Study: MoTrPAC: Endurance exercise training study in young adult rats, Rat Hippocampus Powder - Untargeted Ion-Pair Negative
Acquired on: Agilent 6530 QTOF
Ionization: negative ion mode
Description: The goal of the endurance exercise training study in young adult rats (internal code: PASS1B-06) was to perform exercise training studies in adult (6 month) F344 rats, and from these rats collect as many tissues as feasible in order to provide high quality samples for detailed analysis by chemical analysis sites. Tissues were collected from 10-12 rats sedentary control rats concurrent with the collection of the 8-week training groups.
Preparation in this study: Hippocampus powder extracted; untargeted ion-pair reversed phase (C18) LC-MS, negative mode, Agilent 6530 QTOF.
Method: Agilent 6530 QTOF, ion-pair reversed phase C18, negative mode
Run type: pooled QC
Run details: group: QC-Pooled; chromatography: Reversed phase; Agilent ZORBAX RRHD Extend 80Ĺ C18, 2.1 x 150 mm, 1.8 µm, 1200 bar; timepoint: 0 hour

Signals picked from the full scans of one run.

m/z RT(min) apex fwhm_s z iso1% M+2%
745.031 7.87 1.2e3 5 - - -
471.040 7.87 1.1e3 7 - - -
606.987 7.87 1.1e3 5 - - -
951.057 7.88 4.6e3 6 1 32 -
345.011 7.88 4.2e3 7 - - -
422.954 7.88 3.6e3 7 - - -
754.024 7.88 3.5e3 6 1 26 -
691.028 7.88 3.1e3 6 1 28 -
1053.007 7.88 2.0e3 5 - - -
503.000 7.88 2.0e3 7 - - -
405.031 7.88 1.5e3 7 - - -
967.024 7.88 1.4e3 6 - - -
524.984 7.88 1.4e3 6 - - -
1116.008 7.88 1.4e3 7 - - -
876.994 7.88 1.3e3 6 - - -
486.964 7.88 1.2e3 6 - - -
481.019 7.88 1.1e3 7 - - -
530.990 7.88 1.0e3 5 - - -
983.994 7.90 3.0e3 11 1 28 -
1031.027 7.90 2.5e3 7 1 48 -
789.003 7.90 2.2e3 6 - - -
1100.048 7.90 2.0e3 9 - - -
509.016 7.90 1.9e3 8 - - -
1113.042 7.90 1.7e3 9 - - -
769.993 7.90 1.3e3 7 - - -
713.010 7.90 1.2e3 4 - - -
791.976 7.90 1.1e3 8 - - -
560.198 7.90 1.1e3 7 - - -
946.011 7.92 1.8e3 6 - - -
575.029 7.92 1.1e3 6 - - -
1032.036 7.95 1.8e3 4 1 55 -
1010.054 7.95 1.7e3 10 - - -
1054.013 7.95 1.4e3 7 - - -
1078.023 7.97 3.6e3 4 - - -
61.985 7.97 2.9e3 5 - - -
1019.050 7.97 2.4e3 4 - - -
1041.029 7.97 1.7e3 5 - - -
992.036 7.97 1.2e3 6 - - -
130.935 7.97 1.1e3 6 - - -
1007.044 7.97 1.0e3 6 - - -
816.999 7.98 4.5e3 6 - - -
1034.061 7.98 4.3e3 5 1 43 -
708.018 7.98 3.9e3 5 1 34 -
607.028 7.98 3.6e3 6 - - -
1071.050 7.98 3.6e3 6 1 74 -
1093.032 7.98 2.8e3 4 1 58 -
1087.021 7.98 1.7e3 5 - - -
801.989 7.98 1.3e3 6 - - -
1063.010 7.98 1.3e3 4 - - -
916.209 7.98 1.2e3 4 - - -
782.064 7.98 1.1e3 5 - - -
553.990 7.98 1.1e3 9 - - -
517.001 8.00 4.3e3 6 - - -
1049.069 8.00 4.2e3 6 - - -
622.037 8.00 3.9e3 6 1 30 -
532.011 8.00 3.4e3 7 1 35 -
1139.020 8.00 3.0e3 5 - - -
1065.042 8.00 2.9e3 7 - - -
1043.059 8.00 2.9e3 6 1 57 -
431.988 8.00 2.0e3 6 - - -
459.989 8.00 1.9e3 6 - - -
810.982 8.00 1.4e3 5 - - -
902.007 8.00 1.3e3 5 - - -
939.002 8.00 1.2e3 6 - - -
769.019 8.02 3.9e3 5 1 33 -
717.017 8.02 3.7e3 6 1 22 -
363.028 8.02 3.6e3 5 - - -
754.010 8.02 3.3e3 5 1 32 -
384.006 8.02 2.7e3 5 - - -
1091.574 8.02 2.5e3 4 - - -
461.944 8.02 2.1e3 5 - - -
1084.571 8.02 1.9e3 4 2 66 -
348.062 8.02 1.9e3 5 - - -
444.985 8.02 1.6e3 5 - - -
866.987 8.02 1.6e3 5 - - -
1065.573 8.02 1.5e3 4 2 86 -
1077.071 8.02 1.2e3 4 2 70 -
1080.585 8.03 3.5e3 4 - - -
1073.581 8.03 2.3e3 4 - - -
910.560 8.03 2.1e3 4 - - -
1095.561 8.03 2.0e3 4 - - -
917.563 8.03 2.0e3 4 - - -
749.041 8.03 2.0e3 6 - - -
1099.069 8.03 1.8e3 8 - - -
845.003 8.03 1.8e3 4 - - -
1127.039 8.03 1.4e3 4 - - -
981.950 8.03 1.3e3 5 - - -
851.979 8.03 1.3e3 4 - - -
918.051 8.03 1.3e3 8 - - -
921.048 8.03 1.3e3 4 - - -
1154.028 8.03 1.3e3 5 - - -
1069.066 8.03 1.1e3 4 - - -
817.058 8.08 4.0e3 6 1 34 -
754.061 8.08 2.5e3 4 - - -
826.051 8.08 2.0e3 5 - - -
848.038 8.08 1.8e3 6 1 53 -
867.050 8.08 1.7e3 6 - - -
1049.142 8.08 1.3e3 5 - - -
461.978 8.08 1.3e3 4 - - -
854.052 8.08 1.1e3 7 - - -
839.038 8.08 1.0e3 6 - - -
466.036 8.10 1.8e3 7 - - -
1082.135 8.10 1.3e3 3 - - -
1124.092 8.10 1.2e3 6 - - -
1140.099 8.10 1.1e3 5 - - -
982.021 8.12 1.6e3 46 - - -
699.074 8.13 1.1e3 8 - - -
721.058 8.15 1.2e3 8 - - -
955.970 8.18 1.1e3 24 - - -
611.145 8.18 1.0e3 17 - - -
463.011 8.20 1.9e3 22 - - -
505.001 8.22 2.0e3 5 - - -
1051.944 8.25 1.1e3 22 - - -
513.256 8.30 1.3e3 7 - - -
505.003 8.30 1.1e3 6 - - -
61.989 8.37 4.3e3 14 - - -
658.262 8.37 1.1e3 10 1 34 -
504.998 8.42 1.3e3 5 - - -
59.015 8.43 1.7e3 5 - - -
473.259 8.45 1.5e3 5 - - -
1122.092 8.47 1.8e3 7 - - -
450.042 8.48 4.4e3 16 - - -
1056.188 8.48 4.0e3 10 1 36 -
794.060 8.48 3.2e3 14 - - -
1163.105 8.48 3.0e3 4 - - -
801.082 8.48 3.0e3 4 - - -
461.996 8.48 2.4e3 12 - - -
607.088 8.48 1.2e3 16 - - -
505.049 8.48 1.2e3 13 - - -
458.068 8.48 1.1e3 13 - - -
751.032 8.48 1.1e3 5 - - -
888.632 8.50 4.6e3 11 - - -
368.038 8.50 2.9e3 13 - - -
1081.640 8.50 2.9e3 11 - - -
797.102 8.50 2.8e3 13 - - -
889.135 8.50 2.2e3 11 - - -
1071.152 8.50 2.1e3 11 - - -
707.136 8.50 2.0e3 9 - - -
793.045 8.50 2.0e3 11 - - -
63.534 8.50 2.0e3 7 - - -
670.093 8.50 1.9e3 12 - - -
319.037 8.50 1.7e3 10 - - -
1082.141 8.50 1.7e3 11 - - -
1077.181 8.50 1.7e3 11 - - -
666.101 8.50 1.6e3 8 - - -
65.396 8.50 1.6e3 6 - - -
64.746 8.50 1.6e3 8 - - -
63.506 8.50 1.5e3 7 - - -
1102.119 8.50 1.4e3 13 - - -
83.184 8.50 1.3e3 7 - - -
61.907 8.50 1.1e3 6 - - -
1013.161 8.50 1.1e3 8 - - -
64.638 8.50 1.1e3 8 - - -
62.444 8.50 1.1e3 6 - - -
1140.105 8.50 1.1e3 10 - - -
1059.158 8.52 4.0e3 9 2 75 -
62.282 8.52 2.4e3 6 - - -
81.931 8.52 2.2e3 6 - - -
102.172 8.52 1.8e3 7 - - -
90.766 8.52 1.7e3 4 - - -
62.174 8.52 1.6e3 8 - - -
1054.199 8.52 1.6e3 7 - - -
102.237 8.52 1.6e3 5 - - -
75.136 8.52 1.6e3 9 - - -
61.736 8.52 1.2e3 6 - - -
59.880 8.53 4.0e3 7 - - -
60.117 8.53 3.8e3 6 - - -
61.062 8.53 3.6e3 7 - - -
59.909 8.53 3.2e3 6 - - -
59.802 8.53 3.1e3 6 - - -
59.854 8.53 3.1e3 4 - - -
79.327 8.53 3.0e3 5 - - -
61.115 8.53 3.0e3 7 - - -
60.009 8.53 2.9e3 7 - - -
61.617 8.53 2.6e3 8 - - -
79.268 8.53 2.6e3 7 - - -
124.244 8.53 2.4e3 5 - - -
63.293 8.53 2.2e3 7 - - -
89.743 8.53 2.1e3 5 - - -
62.334 8.53 2.1e3 7 - - -
80.624 8.53 2.1e3 7 - - -
79.386 8.53 2.1e3 4 - - -
688.502 8.53 1.9e3 8 - - -
814.075 8.53 1.8e3 13 - - -
74.275 8.53 1.7e3 4 - - -
89.837 8.53 1.7e3 5 - - -
102.302 8.53 1.6e3 5 - - -
100.741 8.53 1.6e3 5 - - -
1161.141 8.53 1.6e3 11 - - -
125.798 8.53 1.6e3 5 - - -
60.747 8.53 1.5e3 5 - - -
80.743 8.53 1.3e3 5 - - -
62.014 8.53 1.3e3 5 - - -
108.631 8.53 1.0e3 6 - - -
63.454 8.55 3.2e3 8 - - -
60.037 8.55 3.1e3 7 - - -
78.961 8.55 2.9e3 10 - - -
61.220 8.55 2.6e3 6 - - -
80.565 8.55 2.5e3 6 - - -
80.507 8.55 2.2e3 7 - - -
